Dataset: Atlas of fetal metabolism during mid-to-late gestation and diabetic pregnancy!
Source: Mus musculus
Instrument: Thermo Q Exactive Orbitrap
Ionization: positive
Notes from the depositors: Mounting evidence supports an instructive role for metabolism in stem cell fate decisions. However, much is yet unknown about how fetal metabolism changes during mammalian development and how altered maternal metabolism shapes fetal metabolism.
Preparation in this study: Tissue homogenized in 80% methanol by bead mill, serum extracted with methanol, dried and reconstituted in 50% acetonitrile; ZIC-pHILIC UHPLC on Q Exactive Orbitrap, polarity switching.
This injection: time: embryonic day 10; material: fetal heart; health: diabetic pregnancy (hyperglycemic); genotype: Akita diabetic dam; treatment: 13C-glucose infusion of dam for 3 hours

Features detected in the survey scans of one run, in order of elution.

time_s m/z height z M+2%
770 182.1171 7.2e3 - -
770 358.2318 6.7e3 - -
770 118.0508 6.3e3 - -
774 257.1522 4.0e5 1 5
774 176.1160 3.8e5 1 -
774 386.2053 1.8e5 1 -
774 158.0920 1.5e5 1 -
774 219.1080 8.1e4 1 -
774 349.2292 5.5e4 1 -
774 70.0650 4.7e4 - -
774 201.1152 4.6e4 - -
774 371.2113 3.7e4 - -
774 212.0739 2.7e4 - -
774 212.1173 2.1e4 - -
774 428.2738 1.7e4 - -
774 237.0803 1.5e4 - -
774 174.1272 1.3e4 - -
774 408.1870 1.3e4 - -
774 220.1814 1.2e4 - -
774 238.0909 1.1e4 - -
774 259.0746 1.0e4 - -
774 180.0737 9.6e3 - -
774 339.2631 8.4e3 - -
774 136.0754 8.2e3 - -
774 299.2570 7.2e3 - -
774 215.1567 6.9e3 - -
774 279.0926 6.7e3 - -
774 286.2115 6.3e3 - -
777 197.1004 3.9e5 1 -
777 175.1106 1.7e5 - -
777 219.0821 1.0e5 1 -
777 284.1958 9.1e4 1 -
777 295.0767 7.3e4 - -
777 175.1086 6.4e4 - -
777 175.1310 5.3e4 - -
777 317.0586 3.1e4 - -
777 254.0915 2.7e4 - -
777 179.0900 2.1e4 - -
777 213.0740 1.8e4 - -
777 235.0975 1.6e4 - -
777 332.1840 1.6e4 - -
777 224.1276 1.4e4 - -
777 157.1081 1.2e4 - -
777 289.1110 1.2e4 - -
777 235.0559 1.2e4 - -
777 352.0677 1.1e4 - -
777 134.0808 9.7e3 - -
777 174.1485 8.8e3 - -
777 198.0967 8.2e3 - -
777 187.1072 7.7e3 - -
777 190.1434 7.4e3 - -
777 208.1540 7.0e3 - -
777 181.1216 6.9e3 - -
777 177.9569 6.4e3 - -
777 198.0067 6.3e3 - -
777 477.0272 6.3e3 - -
780 175.1122 1.5e5 - -
780 175.1458 1.2e5 1 -
780 175.1816 8.1e4 - -
780 175.0590 7.1e4 - -
780 137.0706 4.7e4 - -
780 212.1303 4.2e4 - -
780 238.1139 3.0e4 - -
780 175.1540 2.2e4 - -
780 200.1184 1.6e4 - -
780 178.9856 1.2e4 - -
780 127.0751 9.4e3 - -
780 87.0787 9.4e3 - -
780 295.1180 9.1e3 - -
780 393.1925 9.1e3 - -
780 200.2006 8.7e3 - -
780 81.0451 8.0e3 - -
780 354.2834 7.8e3 - -
780 124.0405 7.1e3 - -
780 317.0459 6.6e3 - -
780 179.1061 6.6e3 - -
780 323.1687 6.2e3 - -
780 103.0867 5.7e3 - -
784 212.0593 5.2e4 - -
784 180.0439 3.4e4 - -
784 224.1850 2.4e4 - -
784 166.0639 1.6e4 - -
784 228.1445 1.2e4 - -
784 200.1276 9.8e3 - -
784 167.1062 9.4e3 - -
784 264.1581 8.1e3 - -
784 249.1953 7.3e3 - -
784 285.1797 6.6e3 - -
784 226.1791 6.2e3 - -
784 118.0722 6.0e3 - -
784 122.0963 5.9e3 - -
787 180.1588 2.4e4 - -
787 255.0967 1.7e4 - -
787 229.1987 7.0e3 - -
787 139.0750 6.8e3 - -
787 137.0245 6.5e3 - -
787 236.1117 6.2e3 - -
791 212.1142 1.5e4 - -
791 280.9341 9.7e3 - -
791 302.9156 9.6e3 - -
